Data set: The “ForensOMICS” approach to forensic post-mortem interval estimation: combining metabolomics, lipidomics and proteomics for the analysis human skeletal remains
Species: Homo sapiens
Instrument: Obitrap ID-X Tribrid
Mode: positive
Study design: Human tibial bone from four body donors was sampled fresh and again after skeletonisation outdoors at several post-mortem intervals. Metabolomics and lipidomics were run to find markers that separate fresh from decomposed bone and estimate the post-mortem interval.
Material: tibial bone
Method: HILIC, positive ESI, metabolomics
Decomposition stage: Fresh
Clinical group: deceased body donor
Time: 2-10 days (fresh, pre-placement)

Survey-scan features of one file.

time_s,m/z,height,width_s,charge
729,130.159,3.7e5,86,-
729,156.076,3.7e5,15,1
729,110.071,7.4e4,15,-
729,792.059,7.3e4,8,-
729,460.311,6.1e4,4,-
735,213.207,7.5e4,9,1
742,494.810,6.5e4,3,-
750,164.920,9.7e4,20,-
756,292.941,7.1e4,14,-
756,381.874,1.8e5,8,-
756,248.021,7.1e4,5,-
757,252.976,7.7e4,6,-
757,283.906,6.4e4,10,-
757,118.086,4.1e5,52,-
757,366.909,1.1e5,10,-
757,121.966,8.3e4,135,-
758,486.858,6.1e4,10,-
761,386.829,8.5e4,12,-
761,371.865,8.1e4,14,-
761,297.897,7.0e4,20,-
763,262.887,1.3e5,19,-
763,142.938,1.7e5,22,-
764,376.820,6.0e4,11,-
767,118.086,3.5e5,27,-
771,164.920,7.1e4,15,-
773,128.019,1.4e5,4,-
777,110.008,2.6e5,11,1
777,202.997,1.0e5,12,1
779,128.019,3.1e5,5,1
780,128.019,2.7e5,2,-
781,184.985,1.0e5,3,-
781,139.987,5.9e4,5,-
783,128.019,2.1e5,3,-
792,127.058,8.7e4,24,-
794,118.086,2.3e5,10,-
796,303.883,9.7e4,4,-
804,118.086,2.7e5,22,-
804,130.159,2.2e5,17,-
804,681.492,1.3e5,9,-
804,748.033,7.6e4,5,2
